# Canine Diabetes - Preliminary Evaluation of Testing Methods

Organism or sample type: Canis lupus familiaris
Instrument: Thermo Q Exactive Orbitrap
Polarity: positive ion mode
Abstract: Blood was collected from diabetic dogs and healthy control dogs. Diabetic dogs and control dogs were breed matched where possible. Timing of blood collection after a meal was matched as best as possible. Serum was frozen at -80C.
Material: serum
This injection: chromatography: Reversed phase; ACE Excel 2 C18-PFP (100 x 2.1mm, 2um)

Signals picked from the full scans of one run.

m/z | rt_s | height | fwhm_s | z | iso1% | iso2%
279.1582 | 812 | 6.4e5 | 2 | 1 | 17 | -
149.0229 | 812 | 3.9e5 | 2 | 1 | 12 | -
167.0333 | 812 | 3.7e5 | 2 | - | - | -
91.0083 | 813 | 2.7e5 | 3 | - | - | -
140.0678 | 813 | 8.2e5 | 4 | 1 | 6 | -
308.2784 | 813 | 1.1e6 | 2 | 1 | 20 | -
313.2338 | 813 | 9.3e5 | 3 | 1 | 20 | -
297.1456 | 813 | 1.3e6 | 3 | 2 | 29 | -
296.1456 | 813 | 7.7e5 | 3 | - | - | -
291.2519 | 813 | 7.7e5 | 2 | 1 | 21 | -
195.9929 | 813 | 6.7e5 | 157 | - | - | -
104.1067 | 813 | 4.9e5 | 4 | - | - | -
288.1592 | 814 | 1.0e6 | 4 | 2 | 31 | -
318.6566 | 814 | 5.0e5 | 3 | 2 | 30 | -
298.1433 | 814 | 5.0e5 | 4 | 2 | 37 | -
267.6456 | 814 | 4.8e5 | 4 | 2 | 26 | -
295.6472 | 814 | 2.9e5 | 4 | - | - | -
92.5031 | 814 | 1.9e5 | 2 | - | - | -
306.1509 | 814 | 1.8e5 | 2 | 2 | 31 | -
317.6588 | 814 | 1.0e6 | 3 | 2 | 35 | -
89.0080 | 814 | 5.3e5 | 1 | - | - | -
337.1034 | 814 | 2.7e5 | 2 | 1 | 18 | -
125.5294 | 814 | 1.8e5 | 106 | - | - | -
524.2986 | 814 | 1.8e5 | 2 | 2 | 58 | -
296.6472 | 814 | 2.3e5 | 4 | - | - | -
89.0081 | 815 | 5.8e5 | 2 | - | - | -
522.3541 | 815 | 5.7e5 | 4 | 1 | 26 | 7
199.1687 | 816 | 7.1e5 | 3 | 1 | 14 | -
444.3074 | 816 | 4.7e5 | 2 | 1 | 24 | -
457.3026 | 816 | 1.9e5 | 2 | 1 | 19 | -
130.5330 | 816 | 1.6e5 | 96 | - | - | -
269.1145 | 816 | 1.6e5 | 2 | 2 | 36 | -
91.0082 | 816 | 2.4e5 | 1 | - | - | -
92.5031 | 816 | 2.4e5 | 4 | - | - | -
89.0080 | 817 | 6.5e5 | 1 | - | - | -
247.2259 | 818 | 3.0e5 | 3 | - | - | -
91.0083 | 818 | 2.9e5 | 2 | - | - | -
269.2079 | 818 | 6.2e5 | 3 | 1 | 15 | -
480.3073 | 818 | 4.2e5 | 3 | 1 | 28 | -
89.0080 | 819 | 7.2e5 | 1 | - | - | -
111.0506 | 819 | 2.6e5 | 20 | - | - | -
91.0084 | 820 | 3.0e5 | 5 | - | - | -
170.0961 | 821 | 2.7e5 | 2 | - | - | -
299.2571 | 822 | 5.9e5 | 2 | 1 | 20 | -
281.2467 | 822 | 8.3e5 | 2 | 1 | 22 | -
98.0135 | 824 | 1.3e6 | 250 | - | - | -
91.0083 | 824 | 2.9e5 | 2 | - | - | -
82.0221 | 824 | 1.6e5 | 13 | - | - | -
89.0081 | 825 | 6.5e5 | 4 | - | - | -
289.6402 | 825 | 5.9e5 | 4 | 2 | 33 | -
288.6403 | 825 | 2.7e5 | 3 | - | - | -
280.6539 | 825 | 4.1e5 | 3 | 2 | 33 | -
310.1533 | 825 | 3.1e5 | 4 | - | - | -
290.6377 | 825 | 2.4e5 | 3 | 2 | 31 | -
111.0524 | 825 | 2.2e5 | 2 | - | - | -
544.3360 | 825 | 2.1e5 | 4 | 1 | 31 | -
91.0083 | 826 | 2.9e5 | 2 | - | - | -
89.0081 | 827 | 6.9e5 | 2 | - | - | -
347.1243 | 827 | 1.9e5 | 3 | 1 | 23 | -
251.0694 | 827 | 1.7e5 | 2 | 1 | 24 | -
70.9910 | 827 | 1.9e5 | 4 | - | - | -
279.1008 | 828 | 4.4e5 | 2 | 1 | 23 | -
91.0083 | 828 | 3.1e5 | 2 | - | - | -
97.5144 | 828 | 2.2e5 | 32 | - | - | -
110.9891 | 828 | 2.8e5 | 16 | - | - | -
91.0082 | 829 | 3.0e5 | 1 | - | - | -
92.5031 | 829 | 2.9e5 | 10 | - | - | -
89.0081 | 829 | 7.0e5 | 3 | - | - | -
572.3697 | 830 | 2.4e5 | 3 | 1 | 36 | -
204.1378 | 830 | 5.6e5 | 3 | 1 | 16 | -
91.0083 | 831 | 4.1e5 | 2 | - | - | -
70.9910 | 831 | 1.8e5 | 6 | - | - | -
92.5031 | 832 | 3.1e5 | 3 | - | - | -
89.0081 | 832 | 6.2e5 | 2 | - | - | -
411.0924 | 834 | 1.0e6 | 3 | 1 | 37 | 23
389.1105 | 834 | 3.7e5 | 3 | 1 | 36 | 26
209.1530 | 834 | 5.9e5 | 3 | - | - | -
89.0081 | 835 | 6.7e5 | 3 | - | - | -
91.0083 | 835 | 3.0e5 | 2 | - | - | -
110.9895 | 835 | 2.7e5 | 8 | - | - | -
303.2309 | 836 | 2.6e5 | 2 | 1 | 24 | -
89.0081 | 837 | 6.4e5 | 1 | - | - | -
94.0451 | 838 | 4.7e5 | 8 | - | - | -
70.9910 | 838 | 1.7e5 | 3 | - | - | -
89.0081 | 839 | 6.9e5 | 1 | - | - | -
92.5031 | 839 | 3.1e5 | 10 | - | - | -
91.0084 | 839 | 3.4e5 | 4 | - | - | -
91.0081 | 841 | 3.0e5 | 2 | - | - | -
70.9910 | 842 | 1.8e5 | 9 | - | - | -
111.0529 | 842 | 2.1e5 | 2 | - | - | -
100.0138 | 843 | 1.8e5 | 65 | - | - | -
130.5215 | 843 | 8.9e5 | 138 | - | - | -
89.0081 | 843 | 6.9e5 | 2 | - | - | -
91.0084 | 843 | 3.5e5 | 3 | - | - | -
94.0451 | 844 | 3.9e5 | 2 | - | - | -
181.9878 | 845 | 4.5e5 | 287 | - | - | -
111.0531 | 845 | 1.9e5 | 2 | - | - | -
94.0451 | 845 | 3.8e5 | 1 | - | - | -
510.3543 | 846 | 3.9e5 | 4 | - | - | -
89.0081 | 846 | 7.3e5 | 1 | - | - | -
91.0083 | 847 | 3.6e5 | 2 | - | - | -
97.5144 | 847 | 1.9e5 | 17 | - | - | -
366.3204 | 847 | 4.0e5 | 3 | 1 | 21 | -
283.2236 | 847 | 2.4e5 | 3 | - | - | -
249.1841 | 847 | 7.6e5 | 2 | 1 | 17 | -
371.2757 | 847 | 2.6e5 | 2 | 1 | 23 | -
349.2936 | 847 | 1.9e5 | 2 | 1 | 24 | -
70.9909 | 848 | 2.0e5 | 2 | - | - | -
89.0081 | 848 | 7.3e5 | 2 | - | - | -
92.5031 | 848 | 3.0e5 | 4 | - | - | -
108.0227 | 848 | 2.1e5 | 116 | - | - | -
94.0450 | 848 | 3.8e5 | 5 | - | - | -
363.2186 | 849 | 3.6e5 | 2 | 1 | 19 | -
92.5031 | 850 | 3.2e5 | 3 | - | - | -
111.0377 | 850 | 5.0e5 | 3 | - | - | -
99.0137 | 850 | 1.6e5 | 8 | - | - | -
277.1790 | 851 | 1.3e6 | 2 | 1 | 18 | -
203.1060 | 851 | 4.4e5 | 2 | 1 | 15 | -
322.2367 | 851 | 3.6e5 | 3 | 1 | 19 | -
305.2675 | 851 | 3.2e5 | 2 | 1 | 22 | -
161.0956 | 851 | 2.0e5 | 2 | - | - | -
318.0623 | 851 | 2.0e5 | 2 | 1 | 19 | 37
299.1608 | 851 | 1.8e5 | 2 | 1 | 25 | -
228.5925 | 851 | 1.8e5 | 2 | 2 | 29 | -
219.6063 | 851 | 1.7e5 | 2 | 2 | 37 | -
322.2941 | 852 | 5.5e5 | 2 | 1 | 18 | -
327.2495 | 852 | 5.5e5 | 2 | 1 | 20 | -
91.0083 | 852 | 3.8e5 | 4 | - | - | -
89.0081 | 852 | 7.3e5 | 4 | - | - | -
94.0450 | 852 | 3.7e5 | 6 | - | - | -
110.9889 | 853 | 3.1e5 | 22 | - | - | -
228.2679 | 853 | 2.2e5 | 4 | 1 | 16 | -
213.1842 | 853 | 2.3e5 | 4 | - | - | -
70.9910 | 853 | 1.9e5 | 2 | - | - | -
158.9857 | 854 | 1.7e5 | 275 | - | - | -
81.5204 | 854 | 1.2e6 | 5 | - | - | -
91.0081 | 854 | 3.5e5 | 1 | - | - | -
89.0081 | 855 | 7.1e5 | 5 | - | - | -
156.9902 | 855 | 4.3e5 | 282 | - | - | -
70.9910 | 855 | 2.0e5 | 1 | - | - | -
282.9093 | 855 | 1.8e5 | 89 | - | - | -
283.2623 | 856 | 2.4e5 | 2 | 1 | 22 | -
111.0533 | 856 | 2.2e5 | 2 | - | - | -
195.1009 | 856 | 1.9e5 | 4 | - | - | -
70.9909 | 856 | 1.7e5 | 1 | - | - | -
91.0082 | 857 | 3.5e5 | 3 | - | - | -
297.2414 | 857 | 1.7e5 | 3 | 1 | 23 | -
283.2236 | 857 | 3.8e5 | 3 | 1 | 16 | -
139.0749 | 857 | 1.6e5 | 3 | - | - | -
233.1893 | 857 | 1.3e6 | 2 | 1 | 15 | -
218.1533 | 857 | 1.3e6 | 2 | 1 | 17 | -
251.1997 | 857 | 5.2e5 | 2 | 1 | 17 | -
113.5180 | 857 | 5.1e5 | 237 | - | - | -
261.2416 | 857 | 2.4e5 | 2 | 1 | 20 | -
219.1737 | 858 | 6.2e5 | 2 | 1 | 16 | -
92.5031 | 858 | 3.2e5 | 1 | - | - | -
119.0254 | 858 | 1.8e5 | 233 | - | - | -
70.9909 | 859 | 1.9e5 | 2 | - | - | -
269.2466 | 860 | 2.4e5 | 3 | 1 | 20 | -
291.2286 | 860 | 1.8e5 | 2 | 1 | 21 | -
81.5204 | 860 | 1.1e6 | 3 | - | - | -
91.0084 | 860 | 3.6e5 | 4 | - | - | -
70.9910 | 860 | 1.9e5 | 4 | - | - | -
89.0081 | 860 | 7.2e5 | 1 | - | - | -
283.2623 | 860 | 3.4e5 | 2 | 1 | 22 | -
101.5086 | 860 | 1.6e5 | 76 | - | - | -
89.0081 | 861 | 6.7e5 | 1 | - | - | -
458.3465 | 862 | 1.9e5 | 3 | 1 | 33 | -
92.5031 | 862 | 3.4e5 | 10 | - | - | -
81.5204 | 862 | 1.0e6 | 2 | - | - | -
89.0081 | 862 | 7.2e5 | 2 | - | - | -
111.0533 | 863 | 2.0e5 | 3 | - | - | -
89.0080 | 865 | 6.9e5 | 4 | - | - | -
91.0083 | 865 | 3.7e5 | 5 | - | - | -
419.2753 | 865 | 2.0e5 | 4 | - | - | -
414.3200 | 866 | 2.5e5 | 4 | 1 | 30 | -
89.5065 | 866 | 1.2e6 | 2 | - | - | -
210.1273 | 867 | 1.7e5 | 2 | - | - | -
110.9896 | 867 | 3.1e5 | 11 | - | - | -
283.2622 | 867 | 5.6e5 | 2 | 1 | 19 | -
91.0083 | 868 | 3.7e5 | 1 | - | - | -
104.0301 | 868 | 1.9e5 | 15 | - | - | -
311.1613 | 868 | 2.6e5 | 5 | - | - | -
89.0081 | 868 | 6.5e5 | 1 | - | - | -
227.1999 | 868 | 1.8e5 | 6 | - | - | -
482.3231 | 869 | 1.2e6 | 3 | 1 | 26 | 5
89.0081 | 870 | 6.7e5 | 2 | - | - | -
91.0083 | 870 | 3.6e5 | 3 | - | - | -
375.2493 | 870 | 2.9e5 | 4 | 1 | 21 | -
370.2939 | 870 | 2.7e5 | 3 | 1 | 26 | -
70.9910 | 870 | 2.1e5 | 7 | - | - | -
89.0081 | 871 | 6.2e5 | 2 | - | - | -
81.5204 | 871 | 7.9e5 | 2 | - | - | -
277.1789 | 872 | 9.9e5 | 2 | 1 | 19 | -
262.1430 | 872 | 4.1e5 | 2 | 1 | 19 | -
111.0507 | 872 | 3.1e5 | 74 | - | - | -
91.0083 | 873 | 3.7e5 | 4 | - | - | -
89.5065 | 874 | 1.3e6 | 3 | - | - | -
89.0081 | 874 | 6.1e5 | 2 | - | - | -
70.9910 | 874 | 1.9e5 | 3 | - | - | -
81.5203 | 875 | 8.0e5 | 1 | - | - | -
283.2622 | 875 | 4.8e5 | 2 | 1 | 20 | -
110.9896 | 875 | 3.1e5 | 10 | - | - | -
89.5065 | 875 | 1.2e6 | 2 | - | - | -
89.0080 | 875 | 6.5e5 | 1 | - | - | -
360.1793 | 875 | 2.5e5 | 3 | - | - | -
365.1346 | 876 | 8.8e5 | 7 | 1 | 23 | -
81.5203 | 876 | 6.9e5 | 1 | - | - | -
163.0749 | 876 | 6.6e5 | 6 | - | - | -
343.1528 | 876 | 3.7e5 | 3 | 1 | 22 | -
92.5031 | 876 | 3.1e5 | 13 | - | - | -
89.0081 | 876 | 5.7e5 | 2 | - | - | -
526.4297 | 876 | 2.5e5 | 6 | 1 | 31 | -
91.0082 | 877 | 3.1e5 | 1 | - | - | -
403.2465 | 877 | 2.1e5 | 7 | - | - | -
701.5571 | 877 | 1.8e5 | 45 | - | - | -
140.0679 | 878 | 3.9e5 | 5 | - | - | -
311.6626 | 878 | 4.4e5 | 5 | - | - | -
443.2394 | 878 | 2.1e5 | 8 | 1 | 31 | -
310.1613 | 878 | 4.7e5 | 5 | - | - | -
332.6723 | 879 | 4.8e5 | 5 | 2 | 41 | -
312.1589 | 879 | 5.5e5 | 5 | 2 | 42 | -
424.3622 | 879 | 2.5e5 | 2 | 1 | 22 | -
552.3294 | 879 | 1.8e5 | 3 | - | - | -
311.1608 | 879 | 1.3e6 | 6 | - | - | -
331.6744 | 879 | 1.2e6 | 5 | 2 | 34 | -
89.5066 | 879 | 1.0e6 | 5 | - | - | -
546.3517 | 879 | 1.0e6 | 4 | 1 | 30 | -
111.0379 | 879 | 5.5e5 | 4 | - | - | -
302.1749 | 879 | 3.0e5 | 5 | - | - | -
309.6625 | 879 | 2.4e5 | 5 | - | - | -
104.1067 | 879 | 3.0e5 | 5 | - | - | -
320.1665 | 879 | 2.2e5 | 4 | 2 | 35 | -
70.9910 | 880 | 1.8e5 | 5 | - | - | -
91.0083 | 880 | 3.4e5 | 4 | - | - | -
482.4038 | 881 | 4.8e5 | 6 | 1 | 28 | 8
89.0081 | 881 | 5.3e5 | 3 | - | - | -
89.5065 | 882 | 1.0e6 | 2 | - | - | -
90.5258 | 882 | 6.9e5 | 5 | - | - | -
229.5821 | 883 | 6.8e5 | 2 | 2 | 22 | -
313.1423 | 883 | 4.7e5 | 2 | 1 | 23 | -
230.5796 | 883 | 2.2e5 | 2 | 2 | 27 | -
208.0685 | 883 | 1.6e5 | 2 | 2 | 25 | -
205.0853 | 883 | 1.1e6 | 2 | 1 | 15 | -
297.2394 | 883 | 2.6e5 | 3 | 1 | 17 | -
275.2571 | 883 | 2.0e5 | 2 | 1 | 21 | -
301.1400 | 883 | 3.0e5 | 2 | 1 | 21 | -
210.0663 | 883 | 1.8e5 | 2 | 2 | 28 | -
81.5204 | 883 | 6.4e5 | 3 | - | - | -
91.0083 | 883 | 4.0e5 | 3 | - | - | -
209.0689 | 883 | 3.8e5 | 3 | 2 | 32 | -
90.5258 | 884 | 6.0e5 | 1 | - | - | -
89.0080 | 884 | 5.9e5 | 2 | - | - | -
89.5065 | 884 | 1.0e6 | 1 | - | - | -
92.5031 | 884 | 2.9e5 | 2 | - | - | -
385.2912 | 884 | 2.5e5 | 2 | 1 | 22 | -
380.3358 | 884 | 4.6e5 | 2 | 1 | 24 | -
81.5203 | 884 | 5.6e5 | 1 | - | - | -
228.2314 | 884 | 2.8e5 | 4 | 1 | 14 | -
89.0081 | 886 | 5.8e5 | 2 | - | - | -
81.5203 | 886 | 5.7e5 | 1 | - | - | -
443.3331 | 886 | 4.1e5 | 6 | - | - | -
92.5031 | 886 | 3.0e5 | 3 | - | - | -
438.3778 | 886 | 7.1e5 | 7 | - | - | -
70.9910 | 886 | 2.1e5 | 4 | - | - | -
421.3510 | 886 | 1.7e5 | 6 | - | - | -
90.5258 | 886 | 6.5e5 | 15 | - | - | -
256.2991 | 886 | 3.5e5 | 14 | - | - | -
439.3809 | 886 | 2.1e5 | 6 | 1 | 19 | -
89.5065 | 887 | 1.0e6 | 2 | - | - | -
89.0081 | 887 | 5.7e5 | 2 | - | - | -
92.5031 | 887 | 3.5e5 | 8 | - | - | -
81.5203 | 888 | 5.5e5 | 2 | - | - | -
703.5729 | 888 | 3.0e5 | 127 | - | - | -
336.3095 | 889 | 5.9e5 | 2 | 1 | 20 | -
89.0080 | 889 | 5.8e5 | 1 | - | - | -
341.2651 | 889 | 5.3e5 | 2 | - | - | -
445.1188 | 889 | 8.1e5 | 3 | 1 | 41 | 27
319.2831 | 889 | 2.8e5 | 2 | 1 | 25 | -
485.1114 | 889 | 1.0e6 | 2 | 1 | 42 | 27
463.1293 | 889 | 8.6e5 | 3 | 1 | 45 | 31
480.1560 | 889 | 7.8e5 | 3 | 1 | 47 | 28
371.1000 | 889 | 1.6e5 | 3 | 1 | 33 | -
223.0624 | 889 | 2.6e5 | 2 | - | - | -
190.0708 | 889 | 2.3e5 | 3 | - | - | -
91.0082 | 889 | 3.7e5 | 1 | - | - | -
286.3095 | 889 | 3.4e5 | 4 | 1 | 23 | -
89.0080 | 890 | 6.5e5 | 2 | - | - | -
70.9909 | 890 | 1.8e5 | 1 | - | - | -
399.3068 | 891 | 6.0e5 | 6 | 1 | 22 | -
91.0084 | 891 | 4.0e5 | 5 | - | - | -
377.3248 | 891 | 3.9e5 | 7 | 1 | 27 | -
103.0501 | 891 | 2.7e5 | 265 | - | - | -
394.3515 | 891 | 1.2e6 | 7 | 1 | 23 | -
424.3405 | 891 | 1.9e5 | 3 | - | - | -
70.9909 | 891 | 1.9e5 | 2 | - | - | -
343.2844 | 892 | 2.9e5 | 86 | - | - | -
89.5066 | 893 | 9.7e5 | 1 | - | - | -
89.0081 | 893 | 5.9e5 | 2 | - | - | -
89.5066 | 894 | 9.6e5 | 1 | - | - | -
89.0080 | 894 | 5.8e5 | 2 | - | - | -
81.5204 | 894 | 4.8e5 | 7 | - | - | -
70.9910 | 895 | 2.1e5 | 4 | - | - | -
297.2402 | 895 | 2.3e5 | 3 | - | - | -
71.0852 | 895 | 2.0e5 | 1 | - | - | -
89.5065 | 895 | 9.4e5 | 1 | - | - | -
355.2806 | 895 | 6.8e5 | 8 | - | - | -
92.5031 | 895 | 3.3e5 | 3 | - | - | -
275.2572 | 895 | 2.5e5 | 3 | - | - | -
84.0574 | 895 | 2.1e5 | 2 | - | - | -
350.3254 | 895 | 9.5e5 | 7 | - | - | -
91.0082 | 895 | 2.7e5 | 1 | - | - | -
333.2983 | 896 | 4.6e5 | 6 | 1 | 22 | -
71.0852 | 896 | 3.9e5 | 1 | - | - | -
304.2981 | 896 | 2.8e5 | 3 | - | - | -
89.5065 | 896 | 9.9e5 | 2 | - | - | -
110.0229 | 896 | 4.0e5 | 5 | - | - | -
121.0230 | 896 | 3.9e5 | 6 | - | - | -
84.0574 | 896 | 2.3e5 | 4 | - | - | -
351.3282 | 896 | 2.2e5 | 8 | - | - | -
89.5064 | 897 | 1.0e6 | 1 | - | - | -
356.2842 | 897 | 1.7e5 | 6 | - | - | -
120.0253 | 897 | 9.5e5 | 6 | - | - | -
111.0385 | 897 | 8.7e5 | 7 | - | - | -
97.0760 | 897 | 3.5e5 | 334 | - | - | -
574.5747 | 897 | 2.4e5 | 3 | 1 | 38 | -
89.0080 | 897 | 6.1e5 | 4 | - | - | -
284.9099 | 897 | 3.1e5 | 146 | - | - | -
241.8833 | 897 | 1.7e5 | 1 | - | - | -
242.6783 | 897 | 2.6e5 | 2 | - | - | -
70.9909 | 897 | 2.0e5 | 1 | - | - | -
91.0083 | 898 | 3.5e5 | 2 | - | - | -
108.5176 | 898 | 2.6e5 | 12 | - | - | -
92.5030 | 898 | 3.2e5 | 3 | - | - | -
299.2561 | 898 | 2.8e5 | 3 | - | - | -
89.5065 | 898 | 9.1e5 | 2 | - | - | -
91.0083 | 899 | 3.6e5 | 2 | - | - | -
438.3774 | 900 | 2.5e5 | 6 | - | - | -
84.0574 | 900 | 1.9e5 | 2 | - | - | -
89.0081 | 900 | 5.6e5 | 2 | - | - | -
92.5031 | 900 | 3.0e5 | 2 | - | - | -
89.5065 | 901 | 8.8e5 | 2 | - | - | -
85.0760 | 901 | 5.4e5 | 1 | - | - | -
352.2891 | 902 | 2.0e5 | 12 | - | - | -
160.9825 | 902 | 2.1e5 | 30 | - | - | -
199.1687 | 902 | 5.3e5 | 2 | 1 | 11 | -
111.1164 | 902 | 2.4e5 | 3 | - | - | -
90.5258 | 903 | 5.3e5 | 60 | - | - | -
403.2313 | 903 | 1.9e5 | 2 | 1 | 25 | -
81.5204 | 903 | 4.2e5 | 3 | - | - | -
311.2540 | 903 | 2.2e5 | 6 | - | - | -
289.2725 | 903 | 1.6e5 | 5 | - | - | -
89.0080 | 903 | 5.7e5 | 3 | - | - | -
110.9890 | 903 | 3.2e5 | 13 | - | - | -
91.0084 | 904 | 4.1e5 | 5 | - | - | -
70.9910 | 905 | 2.1e5 | 7 | - | - | -
299.2569 | 905 | 1.8e5 | 2 | 1 | 28 | -
81.5203 | 906 | 4.1e5 | 1 | - | - | -
399.3066 | 906 | 1.6e5 | 8 | 1 | 24 | -
89.5066 | 907 | 8.8e5 | 3 | - | - | -
371.1818 | 907 | 5.1e5 | 2 | 1 | 21 | -
349.1997 | 907 | 3.5e5 | 2 | 1 | 23 | -
149.0229 | 907 | 2.4e5 | 2 | - | - | -
366.2263 | 907 | 2.1e5 | 2 | 1 | 24 | -
70.9909 | 907 | 1.9e5 | 1 | - | - | -
89.5065 | 908 | 8.9e5 | 1 | - | - | -
89.0081 | 908 | 4.8e5 | 1 | - | - | -
300.2887 | 908 | 3.6e5 | 3 | 1 | 18 | -
91.0084 | 908 | 3.5e5 | 4 | - | - | -
85.0760 | 909 | 4.1e5 | 1 | - | - | -
110.9889 | 909 | 3.1e5 | 8 | - | - | -
89.0080 | 910 | 5.1e5 | 2 | - | - | -
70.9909 | 910 | 1.9e5 | 4 | - | - | -
91.0083 | 910 | 3.8e5 | 3 | - | - | -
280.2626 | 911 | 3.3e5 | 3 | 1 | 26 | -
81.5204 | 911 | 4.1e5 | 6 | - | - | -
85.0759 | 911 | 5.3e5 | 1 | - | - | -
89.0080 | 911 | 5.3e5 | 1 | - | - | -
89.5066 | 911 | 8.8e5 | 4 | - | - | -
443.2392 | 912 | 5.2e5 | 2 | 1 | 31 | -
438.2840 | 912 | 2.3e5 | 2 | 1 | 24 | -
92.5031 | 912 | 3.2e5 | 3 | - | - | -
279.1582 | 912 | 2.3e5 | 4 | - | - | -
125.0959 | 912 | 5.1e5 | 3 | - | - | -
91.0083 | 912 | 3.9e5 | 2 | - | - | -
113.0704 | 913 | 1.7e5 | 1 | - | - | -
89.5066 | 914 | 8.4e5 | 1 | - | - | -
85.0759 | 914 | 2.3e5 | 1 | - | - | -
70.9910 | 914 | 1.8e5 | 6 | - | - | -
89.5066 | 914 | 8.6e5 | 1 | - | - | -
149.0228 | 914 | 1.7e5 | 6 | - | - | -
407.2780 | 915 | 5.8e5 | 2 | 1 | 29 | -
429.2601 | 915 | 4.4e5 | 2 | 1 | 24 | -
113.0703 | 915 | 2.4e5 | 1 | - | - | -
89.0080 | 915 | 5.4e5 | 3 | - | - | -
91.0083 | 916 | 3.7e5 | 5 | - | - | -
85.0759 | 916 | 5.5e5 | 1 | - | - | -
110.9897 | 916 | 3.1e5 | 7 | - | - | -
89.5065 | 916 | 7.8e5 | 1 | - | - | -
338.3406 | 917 | 1.9e5 | 3 | 1 | 22 | -
